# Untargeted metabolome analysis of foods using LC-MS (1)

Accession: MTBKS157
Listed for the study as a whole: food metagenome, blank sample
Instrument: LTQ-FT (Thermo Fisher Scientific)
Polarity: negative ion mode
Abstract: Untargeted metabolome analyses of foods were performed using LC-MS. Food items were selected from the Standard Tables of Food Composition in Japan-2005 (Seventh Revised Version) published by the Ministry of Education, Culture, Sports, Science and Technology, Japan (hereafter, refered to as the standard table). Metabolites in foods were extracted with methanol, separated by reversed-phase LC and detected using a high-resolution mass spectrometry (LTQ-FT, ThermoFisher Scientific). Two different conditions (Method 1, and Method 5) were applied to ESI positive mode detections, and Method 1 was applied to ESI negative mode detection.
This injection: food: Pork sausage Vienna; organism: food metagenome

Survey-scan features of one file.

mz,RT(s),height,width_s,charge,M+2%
782.117,750,9.7e3,12,-,-
361.090,750,9.0e3,10,-,-
690.115,750,8.6e3,22,-,-
763.191,752,2.4e4,26,-,-
559.045,752,1.5e4,20,-,-
451.018,752,1.0e4,20,-,-
337.072,752,9.7e3,14,-,-
939.214,752,9.5e3,14,-,-
435.055,752,9.2e3,13,-,-
411.010,752,8.0e3,14,-,-
704.190,752,7.7e3,20,-,-
277.057,754,2.0e4,18,-,-
759.150,754,1.9e4,20,-,-
495.000,754,1.2e4,14,-,-
863.244,754,1.2e4,28,-,-
387.115,754,9.3e3,17,-,-
513.018,754,8.8e3,6,-,-
552.435,754,7.1e3,11,-,-
686.073,754,6.4e3,18,-,-
1045.309,754,5.8e3,17,-,-
737.152,756,3.2e4,17,1,-
599.094,756,2.7e4,22,1,16
1003.300,756,2.3e4,14,1,-
397.033,756,2.0e4,14,-,-
659.098,756,1.8e4,18,-,-
899.206,756,1.4e4,14,-,-
626.069,756,1.1e4,18,-,-
499.042,756,1.1e4,16,-,-
555.003,756,1.0e4,17,-,-
237.062,756,1.0e4,10,-,-
634.071,756,1.0e4,8,-,-
514.996,756,1.0e4,11,-,-
452.995,756,9.8e3,9,-,-
753.127,756,9.1e3,11,-,-
699.115,756,6.1e3,13,-,-
404.105,758,1.5e4,14,-,-
454.992,758,9.2e3,14,-,-
799.152,758,8.9e3,10,-,-
613.071,758,8.1e3,14,-,-
703.187,760,3.0e4,28,-,-
700.135,760,3.0e4,11,-,-
704.166,760,2.3e4,9,-,-
761.146,760,1.5e4,14,-,-
566.158,760,1.4e4,13,-,-
579.177,760,1.4e4,15,-,-
1028.274,760,9.2e3,9,-,-
503.162,760,8.9e3,10,-,-
597.129,760,4.7e3,17,-,-
732.079,762,2.7e4,6,-,-
866.219,762,1.3e4,9,-,-
820.226,764,2.3e4,23,-,-
536.068,764,1.4e4,25,-,-
748.119,764,7.8e3,27,-,-
924.134,765,3.2e4,16,-,-
478.109,765,2.9e4,21,-,-
1080.128,765,2.5e4,6,-,-
949.188,765,2.4e4,19,-,-
1157.164,765,2.1e4,19,-,-
592.177,765,2.0e4,6,-,-
913.025,765,1.7e4,17,-,-
1042.153,765,1.5e4,10,-,-
1168.274,765,1.4e4,19,-,-
347.045,765,1.4e4,15,-,-
383.017,765,1.1e4,20,-,-
571.130,765,7.3e3,6,-,-
585.109,767,2.9e4,8,-,-
816.050,767,2.9e4,17,-,-
690.514,767,2.7e4,12,-,-
957.132,767,2.4e4,17,-,-
613.791,767,2.3e4,18,-,-
424.937,767,1.6e4,19,-,-
394.584,767,1.6e4,15,-,-
1380.991,767,1.6e4,13,-,-
552.412,767,1.6e4,8,-,-
670.715,767,1.5e4,19,-,-
776.032,767,1.4e4,18,-,-
450.790,767,1.2e4,21,-,-
1190.253,767,1.1e4,18,-,-
689.130,767,1.1e4,17,-,-
290.088,767,9.8e3,12,-,-
179.867,767,9.2e3,15,-,-
1043.081,768,3.3e4,9,1,-
559.453,768,2.9e4,17,-,-
483.725,768,2.8e4,15,-,-
841.133,768,2.7e4,21,-,-
481.781,768,2.5e4,17,-,-
1239.143,768,2.3e4,9,-,-
960.969,768,2.2e4,17,-,-
877.136,768,2.2e4,9,-,-
562.516,768,2.0e4,17,-,-
963.545,768,1.9e4,14,-,-
739.051,768,1.8e4,21,-,-
480.815,768,1.8e4,19,-,-
1075.160,768,1.5e4,17,-,-
448.261,768,1.5e4,17,-,-
564.281,768,1.4e4,21,-,-
451.073,768,1.3e4,18,-,-
449.382,768,1.2e4,21,-,-
1062.153,768,1.2e4,9,-,-
1179.070,768,1.2e4,11,-,-
394.590,768,1.2e4,18,-,-
695.121,768,1.1e4,7,-,-
359.742,768,1.1e4,10,-,-
1212.160,768,8.5e3,14,-,-
706.078,770,3.3e4,12,2,-
1040.171,770,3.2e4,9,2,-
918.100,770,3.2e4,9,-,-
891.093,770,3.0e4,12,2,-
820.103,770,3.0e4,12,-,-
1348.942,770,2.7e4,14,-,-
1065.621,770,2.7e4,10,-,-
1051.159,770,2.4e4,10,-,-
139.020,770,2.3e4,9,-,-
1391.688,770,2.3e4,7,2,-
831.019,770,2.3e4,17,-,-
611.608,770,2.1e4,14,-,-
840.151,770,2.0e4,16,-,-
671.146,770,1.9e4,20,-,-
745.546,770,1.8e4,17,-,-
842.119,770,1.6e4,15,-,-
520.091,770,1.5e4,21,-,-
559.889,770,1.4e4,21,-,-
844.093,770,1.4e4,19,-,-
516.234,770,1.4e4,23,-,-
607.070,770,1.4e4,15,-,-
516.728,770,1.4e4,17,-,-
1272.183,770,1.4e4,10,-,-
1097.055,770,1.3e4,11,-,-
424.943,770,1.1e4,25,-,-
520.970,770,1.1e4,13,-,-
460.357,770,8.9e3,15,-,-
1125.888,772,3.1e4,21,-,-
845.086,772,2.9e4,17,-,-
695.052,772,2.4e4,9,-,-
482.104,772,2.3e4,17,-,-
564.724,772,2.2e4,17,-,-
1110.337,772,2.2e4,10,-,-
695.115,772,1.8e4,12,-,-
448.541,772,1.5e4,17,-,-
542.995,772,1.3e4,15,-,-
897.133,772,1.2e4,15,-,-
127.331,772,1.1e4,18,-,-
1175.318,772,1.0e4,16,-,-
1351.479,772,1.0e4,21,-,-
1109.081,774,2.6e4,18,-,-
1197.191,774,2.5e4,16,-,-
472.055,774,2.3e4,19,-,-
1031.274,774,1.6e4,17,-,-
849.143,774,1.4e4,18,-,-
747.871,774,1.1e4,9,-,-
785.055,774,9.8e3,11,-,-
891.043,774,9.5e3,14,-,-
347.047,774,6.1e3,11,-,-
1185.077,776,2.3e4,20,-,-
1008.165,776,2.2e4,7,-,-
941.123,776,2.0e4,18,-,-
494.093,776,1.3e4,5,-,-
946.118,776,1.3e4,11,-,-
552.419,776,1.0e4,24,-,-
749.111,776,1.0e4,15,-,-
349.045,777,2.6e4,11,-,-
406.996,777,2.3e4,23,-,-
777.024,777,2.2e4,16,-,-
791.001,777,1.7e4,23,-,-
690.527,777,1.5e4,20,-,-
660.117,777,1.3e4,9,-,-
585.062,777,1.2e4,10,-,-
1003.157,779,2.7e4,8,-,-
873.191,779,2.6e4,11,-,-
426.980,779,1.6e4,30,-,-
909.169,779,1.5e4,11,-,-
420.973,779,1.2e4,10,-,-
709.121,779,1.2e4,10,-,-
564.976,779,9.8e3,12,-,-
552.428,779,8.8e3,10,-,-
482.973,779,7.7e3,13,-,-
731.102,779,7.1e3,8,-,-
384.995,779,6.9e3,12,-,-
462.958,779,6.4e3,14,-,-
424.946,779,6.1e3,21,-,-
655.108,781,1.3e4,8,-,-
769.096,781,8.7e3,12,-,-
805.073,781,8.7e3,10,-,-
1035.245,781,8.3e3,14,-,-
613.071,781,6.9e3,19,-,-
428.978,781,6.9e3,12,-,-
727.111,781,6.8e3,6,-,-
524.957,781,6.3e3,8,-,-
611.089,781,4.0e3,17,-,-
881.255,783,1.6e4,19,-,-
773.197,783,1.3e4,8,-,-
1043.308,783,1.2e4,19,-,-
719.202,785,1.6e4,23,-,-
378.089,785,1.5e4,23,-,-
763.191,787,2.3e4,27,1,-
659.097,787,1.2e4,23,-,-
939.215,787,8.6e3,11,-,-
555.003,787,7.1e3,8,-,-
445.073,787,6.6e3,13,-,-
821.150,787,6.6e3,19,-,-
558.065,787,6.3e3,23,-,-
941.210,787,4.3e3,11,-,-
779.157,787,3.5e3,13,-,-
1205.362,787,3.4e3,15,-,-
549.167,789,3.0e4,27,-,-
863.244,789,2.2e4,27,1,25
759.150,789,2.2e4,19,1,71
435.044,789,1.8e4,19,-,-
503.162,789,1.4e4,21,-,-
387.114,789,1.2e4,27,-,-
497.044,789,1.1e4,19,-,-
493.003,789,6.8e3,13,-,-
655.055,789,6.2e3,17,-,-
775.123,789,3.7e3,17,-,-
607.126,791,1.1e4,27,-,-
437.041,791,9.8e3,17,-,-
665.215,791,9.8e3,19,-,-
769.179,791,6.4e3,15,-,-
601.091,791,4.2e3,13,-,-
779.207,791,3.9e3,11,-,-
539.125,791,3.2e3,13,-,-
539.067,794,2.7e4,13,1,-
383.114,794,2.4e4,9,-,-
951.262,794,1.1e4,9,-,-
921.203,794,4.8e3,9,-,-
617.154,794,4.6e3,17,-,-
882.258,794,4.4e3,19,-,-
711.220,796,2.7e4,25,-,-
688.242,796,2.3e4,9,-,-
526.189,796,1.8e4,11,-,-
850.295,796,1.2e4,11,-,-
226.997,796,9.4e3,11,-,-
776.247,796,8.8e3,11,-,-
554.103,796,7.0e3,9,-,-
597.026,796,4.4e3,13,-,-
600.098,796,3.4e3,13,-,-
346.056,798,1.4e4,13,-,-
682.127,801,7.7e3,13,-,-
424.941,802,1.3e4,24,-,-
502.201,802,9.5e3,15,-,-
628.173,802,9.5e3,6,-,-
460.352,802,8.6e3,11,-,-
511.097,804,3.4e4,7,-,-
839.171,804,3.2e4,11,-,-
642.149,804,2.8e4,7,-,-
520.719,804,2.5e4,11,-,-
751.780,804,2.4e4,13,-,-
518.093,804,2.2e4,13,-,-
637.184,804,2.1e4,20,-,-
450.508,804,2.0e4,13,-,-
481.781,804,1.9e4,11,-,-
394.601,804,1.8e4,15,-,-
674.489,804,1.8e4,15,-,-
840.152,804,1.8e4,11,-,-
960.969,804,1.8e4,11,-,-
720.222,804,1.7e4,9,-,-
670.716,804,1.7e4,15,-,-
690.544,804,1.6e4,26,-,-
753.232,804,1.6e4,13,-,-
448.262,804,1.4e4,17,-,-
424.954,804,1.3e4,20,-,-
290.088,804,1.2e4,18,-,-
750.994,804,1.2e4,15,-,-
516.728,804,1.2e4,15,-,-
777.173,804,1.1e4,11,-,-
451.073,804,1.1e4,15,-,-
629.153,804,1.1e4,13,-,-
480.815,804,1.0e4,15,-,-
527.075,804,9.9e3,11,-,-
670.212,804,9.3e3,15,-,-
581.160,806,3.4e4,5,-,-
604.211,806,3.2e4,7,-,-
1125.888,806,3.1e4,11,-,-
443.106,806,3.1e4,7,-,-
481.137,806,3.1e4,11,-,-
613.696,806,3.1e4,13,-,-
847.077,806,3.1e4,13,-,-
563.838,806,3.0e4,15,-,-
518.466,806,3.0e4,11,-,-
846.081,806,2.9e4,11,-,-
559.453,806,2.8e4,11,-,-
483.725,806,2.8e4,11,-,-
690.529,806,2.7e4,9,-,-
518.841,806,2.6e4,13,-,-
1021.313,806,2.6e4,7,-,-
671.968,806,2.6e4,11,-,-
616.211,806,2.5e4,7,-,-
613.809,806,2.4e4,11,-,-
482.104,806,2.4e4,13,-,-
615.797,806,2.4e4,11,-,-
966.133,806,2.4e4,11,-,-
483.075,806,2.4e4,11,-,-
1354.021,806,2.3e4,9,-,-
1343.902,806,2.3e4,11,-,-
1005.278,806,2.3e4,7,-,-
424.947,806,2.1e4,11,-,-
480.494,806,2.1e4,11,-,-
845.086,806,2.1e4,15,-,-
564.724,806,2.0e4,11,-,-
519.590,806,2.0e4,11,2,-
479.853,806,2.0e4,11,-,-
611.609,806,2.0e4,11,-,-
932.199,806,1.9e4,9,-,-
560.762,806,1.9e4,13,-,-
562.516,806,1.8e4,13,-,-
963.544,806,1.8e4,11,-,-
552.430,806,1.8e4,7,-,-
480.173,806,1.7e4,11,-,-
520.342,806,1.7e4,11,-,-
1129.424,806,1.7e4,13,-,-
841.134,806,1.7e4,11,-,-
497.102,806,1.6e4,9,-,-
806.260,806,1.6e4,9,-,-
957.134,806,1.6e4,13,-,-
516.234,806,1.5e4,11,-,-
1381.034,806,1.5e4,13,-,-
561.637,806,1.5e4,13,-,-
789.184,806,1.5e4,15,-,-
1118.884,806,1.4e4,11,-,-
450.226,806,1.4e4,13,-,-
539.607,806,1.2e4,18,-,-
668.219,806,1.2e4,9,-,-
632.241,806,1.2e4,13,-,-
745.546,806,1.1e4,15,-,-
449.944,806,1.1e4,17,-,-
842.119,806,1.1e4,9,-,-
448.541,806,1.1e4,18,-,-
564.281,806,1.0e4,17,-,-
521.095,806,9.3e3,15,-,-
268.077,808,2.4e4,16,-,-
627.123,808,2.2e4,11,-,-
771.242,808,2.0e4,11,-,-
441.090,808,2.0e4,8,-,-
298.070,808,1.9e4,7,-,-
789.170,808,1.8e4,11,-,-
1039.325,808,1.7e4,7,-,-
450.790,808,1.6e4,13,-,-
394.591,808,1.2e4,22,-,-
961.332,808,1.2e4,7,-,-
789.206,808,1.2e4,17,-,-
517.348,808,1.1e4,15,-,-
559.889,808,1.1e4,15,-,-
365.050,810,1.8e4,12,-,-
649.183,810,1.5e4,10,-,-
749.247,810,1.3e4,8,-,-
597.130,810,1.1e4,8,-,-
807.219,811,1.5e4,11,-,-
609.190,811,1.4e4,16,-,-
677.178,811,1.2e4,8,-,-
811.236,811,1.1e4,11,-,-
839.231,811,1.1e4,14,-,-
625.125,811,8.6e3,8,-,-
645.167,811,8.2e3,11,-,-
517.141,811,6.6e3,8,-,-
325.032,814,1.1e4,11,-,-
487.085,814,7.5e3,15,-,-
552.438,814,5.4e3,16,-,-
799.236,816,1.2e4,22,1,-
341.109,816,1.2e4,9,-,-
387.114,816,1.0e4,30,-,-
547.153,816,3.8e3,9,-,-
562.662,816,3.3e3,18,-,-
396.116,818,2.1e4,12,-,-
616.128,820,9.8e3,14,-,-
418.098,820,9.3e3,14,-,-
580.151,820,7.1e3,14,-,-
613.821,820,5.4e3,23,-,-
341.109,823,1.2e4,9,-,-
569.122,823,3.7e3,14,-,-
284.039,823,3.4e3,12,-,-
498.064,823,3.4e3,21,-,-
326.049,823,3.2e3,19,-,-
430.084,825,1.2e4,17,-,-
538.139,825,6.2e3,24,-,-
347.047,825,5.0e3,17,-,-
399.019,825,4.9e3,14,-,-
914.217,825,4.6e3,24,-,-
324.034,825,4.5e3,16,-,-
544.084,825,3.6e3,26,-,-
295.034,825,3.6e3,14,-,-
956.310,827,2.1e4,24,1,10
621.176,827,1.2e4,19,-,-
590.111,827,9.7e3,21,1,-
783.228,827,9.7e3,19,-,-
337.018,827,9.0e3,17,-,-
700.192,827,8.4e3,21,-,-
945.281,827,7.7e3,19,1,-
752.164,827,6.9e3,26,-,-
862.245,827,6.5e3,21,-,-
308.099,827,4.4e3,12,-,-
446.059,827,4.1e3,14,-,-
377.037,827,3.2e3,12,-,-
185.994,827,3.2e3,24,-,-
690.163,830,1.4e4,28,1,-
852.216,830,1.4e4,24,-,-
247.994,830,7.8e3,21,-,-
679.134,830,6.6e3,17,-,-
530.108,830,5.5e3,17,-,-
488.043,830,5.3e3,14,-,-
586.069,830,4.7e3,19,-,-
